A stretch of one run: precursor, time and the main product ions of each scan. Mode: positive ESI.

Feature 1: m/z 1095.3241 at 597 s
Ion m/z	intensity (%)
59.0631	3.4
116.9697	1.3
195.0366	18.2
237.0792	0.6
759.5656	1.4
819.7083	1.2
899.6919	1.9
900.6612	0.9
900.7129	14.9
901.6844	4.4
901.7185	8.1
999.7864	3.9
1029.8629	1.0
1035.6277	1.0
1077.9247	1.4
1095.3127	100.0

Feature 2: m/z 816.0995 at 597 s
Ion m/z	intensity (%)
163.1476	6.6
184.0734	84.9
428.0233	8.5
495.4483	15.9
517.4316	34.9
519.4445	51.4
521.4512	14.1
523.4706	11.8
543.4401	54.8
545.4628	9.6
549.4861	52.1
551.5078	26.6
571.4590	7.4
571.4867	9.9
573.4750	7.4
575.5223	13.6
577.5214	100.0
599.4801	7.6
599.5017	15.2
758.5621	25.6
781.6470	8.6
799.6743	46.7

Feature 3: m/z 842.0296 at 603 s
Ion m/z	intensity (%)
184.0772	45.0
523.4774	50.6
544.5453	100.0
545.4607	25.8
547.4794	32.4
552.5308	26.0
553.5065	32.5
554.4941	42.3
569.4443	39.6
571.4775	46.2
575.4998	72.5
577.5149	46.5
597.4999	47.3
603.5247	33.9
630.0125	20.8
783.5708	23.2
783.6606	23.2
784.5895	69.7
811.6892	31.5
824.7614	47.6
824.7900	23.8
825.6925	35.7

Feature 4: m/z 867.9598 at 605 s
Ion m/z	intensity (%)
523.4758	49.8
549.4730	19.9
550.4775	21.2
551.4991	18.6
552.4901	26.6
552.5123	31.9
563.7941	16.1
564.7864	13.5
564.8155	17.1
565.7907	32.3
573.4698	13.6
577.5011	17.7
578.5086	30.5
578.5289	39.5
579.4998	33.1
579.5263	95.4
580.5215	100.0
607.5543	39.1
612.8804	21.0
809.5756	19.3
837.7037	41.0
864.9545	16.6

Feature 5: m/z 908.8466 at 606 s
Ion m/z	intensity (%)
299.2384	7.5
313.2645	10.3
337.2741	13.2
561.4863	39.5
575.5016	100.0
587.4964	63.5
589.5190	26.3
597.4836	11.2
599.4990	19.4
601.5129	14.0
609.4839	13.6
611.5001	82.6
613.5137	9.2
621.4822	7.3
623.4995	21.4
635.4995	45.8
637.5087	7.9
649.5119	30.5
873.7299	7.5
879.7365	6.5
890.8242	40.7
891.7352	97.7

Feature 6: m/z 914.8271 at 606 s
Ion m/z	intensity (%)
59.0642	4.0
577.5163	4.3
601.5177	5.7
603.5312	100.0
605.5463	11.4
615.4948	5.6
897.7479	20.2

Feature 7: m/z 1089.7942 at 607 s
Ion m/z	intensity (%)
195.0355	16.8
237.0835	100.0
901.7224	4.1
925.7079	6.0
1089.8007	19.7

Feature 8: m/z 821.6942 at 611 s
Ion m/z	intensity (%)
263.2373	4.7
520.4423	3.6
521.4545	48.3
522.4576	69.8
523.4694	63.1
524.4722	85.6
547.4695	70.6
548.4723	100.0
549.4843	35.3
550.4884	59.6
575.5007	58.0
576.5033	93.2
577.5154	12.5
578.5193	28.9
603.5324	8.2
604.5361	24.3
804.7123	11.1
819.0983	5.6

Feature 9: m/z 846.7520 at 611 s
Ion m/z	intensity (%)
237.2217	4.4
245.2266	4.0
263.2372	13.7
265.2524	4.1
311.2581	3.3
313.2737	4.1
339.2893	3.2
547.4673	83.1
549.4828	100.0
573.4826	88.8
575.4979	85.2
577.5134	5.5
601.5135	84.3
603.5281	10.7
811.7125	9.7
829.7219	46.5
844.0305	8.5
846.7463	54.0

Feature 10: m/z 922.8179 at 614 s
Ion m/z	intensity (%)
201.1652	3.9
203.1803	5.3
269.2272	6.0
287.2384	8.7
295.2433	4.2
313.2571	14.5
337.2749	9.5
339.2902	11.8
573.4852	3.9
575.5022	71.5
577.5150	3.6
599.5023	9.3
601.5173	100.0
603.5331	38.5
623.5019	54.5
625.5167	83.1
627.5333	6.2
649.5170	68.3
651.5322	8.0
887.7449	7.6
905.7547	83.9
919.8108	5.9

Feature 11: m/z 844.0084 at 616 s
Ion m/z	intensity (%)
184.0738	21.6
509.4570	53.1
523.4689	65.8
537.4913	27.0
544.5309	48.1
544.5491	13.6
545.4642	31.8
546.5583	49.1
547.4681	100.0
549.4875	62.9
549.5070	13.7
563.5150	38.8
571.4592	20.9
573.4750	47.0
577.5120	20.1
598.5035	11.4
599.4874	55.7
599.5259	14.3
786.5800	16.4
826.6848	20.1
827.6839	16.8
827.7281	17.9

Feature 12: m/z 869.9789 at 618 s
Ion m/z	intensity (%)
523.4605	16.1
524.4810	15.3
535.4651	49.5
537.4867	63.2
549.4871	41.4
551.5028	27.4
561.4877	83.0
563.4976	22.0
571.4611	21.8
572.4793	12.5
572.5770	36.0
573.4898	49.3
574.4979	12.9
575.5035	100.0
577.5217	22.8
589.5114	26.5
597.4882	47.6
599.4942	14.3
811.5948	15.4
852.7255	17.0
853.7189	13.1
866.9127	17.2

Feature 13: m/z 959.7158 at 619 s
Ion m/z	intensity (%)
877.7169	100.0
959.7209	29.8

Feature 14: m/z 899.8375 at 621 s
Ion m/z	intensity (%)
261.2212	5.1
263.2361	4.8
339.2886	7.6
552.4997	6.2
575.5000	20.8
576.5031	35.2
577.5154	20.2
578.5190	33.9
597.4836	6.8
598.4881	12.7
599.4993	64.8
600.5020	93.9
601.5147	70.1
602.5168	97.1
603.5319	30.9
604.5338	53.9
625.5152	25.4
626.5184	53.2
628.5336	7.3
864.7457	17.7
882.7546	100.0
896.8868	8.4

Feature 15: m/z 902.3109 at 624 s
Ion m/z	intensity (%)
59.0628	5.5
577.5127	12.2
578.5185	21.2
579.5205	38.3
580.5253	33.6
587.5056	11.0
589.5182	23.3
597.8615	61.5
598.8578	6.1
599.5004	16.4
600.5010	9.9
601.5129	41.3
602.5133	51.2
603.5328	28.8
604.5309	28.0
605.5349	13.0
613.8914	35.6
627.5205	17.5
628.5248	12.2
884.7613	22.0
885.7662	13.6
902.3170	100.0

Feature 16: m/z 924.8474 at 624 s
Ion m/z	intensity (%)
201.1646	3.9
203.1801	3.6
265.2528	4.4
287.2376	5.2
295.2427	6.3
313.2573	23.1
315.2679	3.7
339.2895	13.3
369.2775	3.6
575.5008	27.6
577.5155	86.7
578.5204	3.9
601.5159	23.4
603.5314	63.8
623.4988	5.8
625.5152	100.0
627.5312	32.5
651.5302	92.1
653.5464	3.8
889.7567	8.8
907.7688	89.5
921.8259	5.6

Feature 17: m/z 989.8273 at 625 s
Ion m/z	intensity (%)
59.0635	3.8
575.5063	3.9
601.5057	4.0
603.5347	4.0
904.7199	4.3
929.7069	100.0
930.7059	16.8
989.8208	94.7

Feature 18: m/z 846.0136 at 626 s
Ion m/z	intensity (%)
161.1330	6.4
233.2315	7.7
369.3463	58.8
523.4789	8.6
546.5471	19.1
547.4711	100.0
548.4684	36.8
549.4653	39.6
549.4823	74.3
550.4894	14.7
551.5081	8.9
558.9924	11.9
573.4584	13.5
573.4834	35.5
575.4888	9.0
575.5021	48.3
577.5127	12.1
601.5057	21.4
787.6143	63.3
828.7369	7.2
828.8019	7.2
829.7286	32.6

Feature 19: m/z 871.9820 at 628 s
Ion m/z	intensity (%)
319.2801	10.8
337.2640	11.1
537.4866	100.0
549.4700	22.9
549.4966	21.7
550.4849	10.7
551.4984	49.1
563.5070	95.6
565.5240	10.4
572.5739	14.5
573.4815	40.8
574.4875	33.5
575.5041	87.1
576.4990	29.5
577.5150	92.2
591.5317	32.5
598.4860	24.7
599.4998	70.6
600.4980	20.6
601.5123	22.6
854.7368	13.8
855.7266	13.5

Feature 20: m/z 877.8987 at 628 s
Ion m/z	intensity (%)
575.4991	12.8
576.5035	50.7
577.5071	90.9
578.5129	100.0
579.5217	77.3
580.5250	60.2
601.5148	9.9
602.5189	46.4
603.5222	89.6
604.5257	82.8
605.5361	8.3
606.5411	6.7
842.7477	4.5
860.7632	27.3
874.9702	3.8

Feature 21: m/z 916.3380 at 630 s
Ion m/z	intensity (%)
59.0632	5.7
610.8671	7.5
611.8750	71.0
612.8815	64.0
613.8876	26.6
614.8875	3.0
916.3316	100.0

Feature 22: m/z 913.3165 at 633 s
Ion m/z	intensity (%)
264.2689	2.6
589.5170	2.8
591.5330	11.7
592.5364	6.7
601.5151	1.8
603.5289	1.9
607.8508	2.1
608.8575	24.0
609.8644	29.8
610.8711	24.2
611.8736	17.3
612.8824	9.7
613.5177	2.6
613.8865	3.9
614.5233	1.6
614.6211	2.4
625.5169	3.1
626.5174	2.0
894.8607	8.8
895.8647	6.8
896.7747	3.1
913.3184	100.0

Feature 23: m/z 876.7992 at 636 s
Ion m/z	intensity (%)
239.2371	3.9
265.2521	9.6
313.2733	3.6
339.2889	5.2
575.4998	12.5
575.6697	4.5
577.5130	98.3
578.5281	8.4
578.8844	3.5
579.0897	9.0
579.2769	9.9
579.4596	5.4
579.5186	4.5
601.5977	3.8
603.5284	100.0
604.5657	3.2
605.1423	7.9
605.5352	11.6
859.7691	23.4
873.9797	8.1
876.7921	51.3

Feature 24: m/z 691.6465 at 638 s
Ion m/z	intensity (%)
161.1328	3.4
369.3514	79.9
370.3549	100.0
674.5913	3.0

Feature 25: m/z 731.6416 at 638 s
Ion m/z	intensity (%)
59.0631	36.0
184.0732	5.6
246.2344	1.4
369.3518	9.6
370.3531	10.2
731.6385	100.0

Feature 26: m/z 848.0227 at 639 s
Ion m/z	intensity (%)
547.4721	18.2
548.4649	15.5
548.4922	8.1
549.4851	60.1
550.4952	36.2
551.4930	32.9
573.4800	10.2
574.4803	20.4
574.5065	6.7
575.4966	100.0
576.5182	19.8
577.5152	27.3
577.5336	10.2
591.5042	3.2
601.5003	3.2
602.5144	10.5
602.5402	3.2
603.5424	9.6
604.5338	3.2
830.7301	11.2
831.7509	5.0

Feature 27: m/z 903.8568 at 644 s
Ion m/z	intensity (%)
576.5056	3.4
577.5183	3.3
578.5226	6.1
601.5183	27.5
602.5217	50.3
603.5335	64.4
604.5360	100.0
605.5499	24.4
606.5527	44.8
629.5488	5.3
630.5530	12.4
886.7918	17.2
900.9127	3.1

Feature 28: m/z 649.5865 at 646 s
Ion m/z	intensity (%)
81.0699	1.4
135.1203	0.8
161.1374	0.6
163.1481	0.6
189.1641	0.8
195.0371	0.7
243.2123	1.5
263.1928	0.7
277.2161	0.6
301.2885	0.7
315.3039	0.6
347.2910	2.0
355.3393	0.6
361.3100	11.0
369.3490	16.7
373.3102	5.8
387.3203	2.0
429.3681	0.7
441.3728	1.5
537.4540	1.4
631.6055	0.9
649.5879	100.0

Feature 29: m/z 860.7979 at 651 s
Ion m/z	intensity (%)
537.5200	2.0
559.5088	2.5
561.5206	33.4
563.5385	56.4
565.5530	5.0
573.4854	2.3
575.5070	9.0
577.5225	1.8
587.5368	53.9
589.5504	6.6
601.5148	9.0
843.7742	17.1
860.7881	100.0

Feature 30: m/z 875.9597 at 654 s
Ion m/z	intensity (%)
575.5015	42.7
576.5045	87.5
577.5162	48.0
578.5200	77.2
601.5143	40.0
602.5200	100.0
603.5320	12.3
604.5363	8.0
858.7606	16.1

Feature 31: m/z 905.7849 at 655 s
Ion m/z	intensity (%)
265.2528	3.9
576.5051	5.1
577.5179	10.3
578.5215	17.7
603.5323	63.5
604.5358	85.7
605.5472	76.4
606.5502	100.0
607.5673	15.0
608.5674	28.0
631.5643	12.3
632.5682	27.8
888.8066	12.7
902.9186	5.8

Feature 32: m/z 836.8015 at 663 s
Ion m/z	intensity (%)
537.5214	55.8
551.4990	5.9
563.5360	100.0
565.5511	4.9
577.5157	14.7
591.5681	4.1
819.7755	13.2
836.7969	60.2

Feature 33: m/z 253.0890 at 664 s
Ion m/z	intensity (%)
59.0633	40.5
116.9684	66.4
134.9791	6.3
152.9904	3.1
195.0359	100.0
253.0896	13.3

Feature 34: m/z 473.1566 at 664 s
Ion m/z	intensity (%)
116.9672	12.1
195.0364	69.4
237.0831	100.0
279.0926	10.3
473.1566	19.4

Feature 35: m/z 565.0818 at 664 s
Ion m/z	intensity (%)
195.0364	23.0
310.9991	4.2
329.0077	11.5
353.0432	3.1
371.0537	100.0
565.0796	9.4

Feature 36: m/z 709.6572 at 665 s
Ion m/z	intensity (%)
59.0635	43.6
369.3560	2.7
709.6558	100.0

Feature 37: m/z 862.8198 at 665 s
Ion m/z	intensity (%)
561.5223	7.6
563.5375	70.2
565.5551	30.2
575.4995	10.1
577.5151	12.0
589.5508	75.0
591.5588	7.0
603.5366	7.9
845.7946	14.8
862.8140	100.0

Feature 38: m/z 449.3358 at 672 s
Ion m/z	intensity (%)
59.0628	100.0
116.9692	13.9
134.9764	4.0
195.0335	53.0
320.9990	9.2
449.3318	74.7

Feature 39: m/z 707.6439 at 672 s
Ion m/z	intensity (%)
59.0633	33.5
647.5475	1.7
647.5823	7.5
707.6345	100.0

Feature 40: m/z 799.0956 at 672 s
Ion m/z	intensity (%)
217.0175	46.7
411.0447	100.0
587.0662	3.4
605.0737	32.6
799.0999	16.5

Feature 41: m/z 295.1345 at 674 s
Ion m/z	intensity (%)
116.9686	49.5
134.9791	7.0
195.0361	94.8
237.0831	100.0
295.1385	4.2

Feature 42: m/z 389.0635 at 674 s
Ion m/z	intensity (%)
116.9683	25.7
134.9784	3.8
195.0361	100.0
371.0522	22.7
389.0648	7.9

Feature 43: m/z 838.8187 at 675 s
Ion m/z	intensity (%)
537.5195	39.7
551.4996	9.4
565.5509	100.0
579.5316	12.4
821.7910	11.9

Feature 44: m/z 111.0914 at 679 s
Ion m/z	intensity (%)
54.0365	2.3
55.0446	1.4
56.0535	11.8
68.0515	2.6
70.0690	2.1
81.0464	15.5
82.0622	1.2
83.0626	10.7
95.0605	8.8
96.0700	37.9
111.0941	100.0

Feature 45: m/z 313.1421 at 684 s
Ion m/z	intensity (%)
59.0611	7.1
91.0555	88.0
105.0300	3.4
121.0305	4.2
149.0233	100.0
205.0855	24.0
226.9824	4.3
239.0740	4.0
269.0342	10.1
296.1907	5.2
313.1453	20.1

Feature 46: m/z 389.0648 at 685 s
Ion m/z	intensity (%)
116.9682	25.6
134.9783	3.8
195.0358	100.0
371.0517	23.7
389.0626	7.3

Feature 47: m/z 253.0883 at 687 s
Ion m/z	intensity (%)
59.0635	47.2
116.9687	68.9
134.9786	6.7
195.0367	100.0
253.0897	13.1

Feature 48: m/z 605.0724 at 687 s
Ion m/z	intensity (%)
217.0168	100.0
411.0464	87.7
605.0738	12.7

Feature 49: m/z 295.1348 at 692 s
Ion m/z	intensity (%)
116.9685	51.5
134.9786	6.4
195.0364	100.0
237.0833	99.3
295.1364	4.3

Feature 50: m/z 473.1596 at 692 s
Ion m/z	intensity (%)
116.9689	12.4
134.9797	3.8
195.0363	89.6
237.0837	100.0
279.0965	10.6

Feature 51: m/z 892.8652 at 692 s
Ion m/z	intensity (%)
551.4979	3.7
563.5328	3.6
565.5533	2.4
577.5139	9.0
591.5685	32.7
593.5804	67.8
605.5376	6.3
605.5677	2.4
619.5976	65.9
621.6156	8.7
647.6227	10.7
827.6485	3.6
827.6723	2.0
857.7002	4.5
875.8397	15.0
892.8554	100.0

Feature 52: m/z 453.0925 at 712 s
Ion m/z	intensity (%)
217.0173	31.9
259.0645	100.0
453.0915	29.7

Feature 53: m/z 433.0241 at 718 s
Ion m/z	intensity (%)
116.9679	5.9
195.0354	20.2
196.0409	7.2
197.0414	6.3
217.0179	14.2
237.0824	9.4
238.0874	9.3
238.9998	100.0
239.0883	17.5
263.0522	3.0
268.9968	6.0
314.9854	5.4
345.0575	5.4
347.9595	3.1
416.2602	4.2
433.0262	43.8

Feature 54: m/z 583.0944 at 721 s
Ion m/z	intensity (%)
116.9689	6.6
195.0358	100.0
329.0084	4.9
371.0537	86.0
389.0641	39.4
565.0798	18.3

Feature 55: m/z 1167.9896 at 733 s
Ion m/z	intensity (%)
429.3709	100.0
445.3651	34.3
503.4182	4.2
1167.9915	77.7

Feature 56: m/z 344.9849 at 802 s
Ion m/z	intensity (%)
59.0633	24.4
104.9930	25.6
181.0153	15.7
199.0253	3.5
262.9810	100.0
328.0800	69.0
344.9828	88.1

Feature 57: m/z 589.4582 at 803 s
Ion m/z	intensity (%)
59.0619	7.6
185.0907	2.0
195.0339	4.2
201.0433	16.8
217.0233	1.6
324.8929	2.0
353.1545	2.1
395.0702	42.2
395.2891	3.5
397.0108	1.9
397.0670	1.9
427.0118	10.4
445.0148	3.5
469.0455	5.7
485.0105	1.6
529.0620	2.1
529.0799	8.1
529.1702	1.7
554.3746	1.8
572.3872	2.7
587.5867	3.6
589.4649	100.0

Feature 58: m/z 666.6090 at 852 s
Ion m/z	intensity (%)
369.3511	100.0
666.6179	38.5

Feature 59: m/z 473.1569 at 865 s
Ion m/z	intensity (%)
116.9688	16.6
195.0361	78.7
237.0829	100.0
279.0909	6.9
279.1021	3.9
412.9830	3.1
413.0229	3.1
473.1527	15.1

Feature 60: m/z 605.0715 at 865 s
Ion m/z	intensity (%)
217.0177	100.0
411.0466	87.9
605.0751	10.4

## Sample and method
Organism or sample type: Homo sapiens
Method: positive mode QTOF
Material: fasted plasma
Clinical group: healthy control
Dataset: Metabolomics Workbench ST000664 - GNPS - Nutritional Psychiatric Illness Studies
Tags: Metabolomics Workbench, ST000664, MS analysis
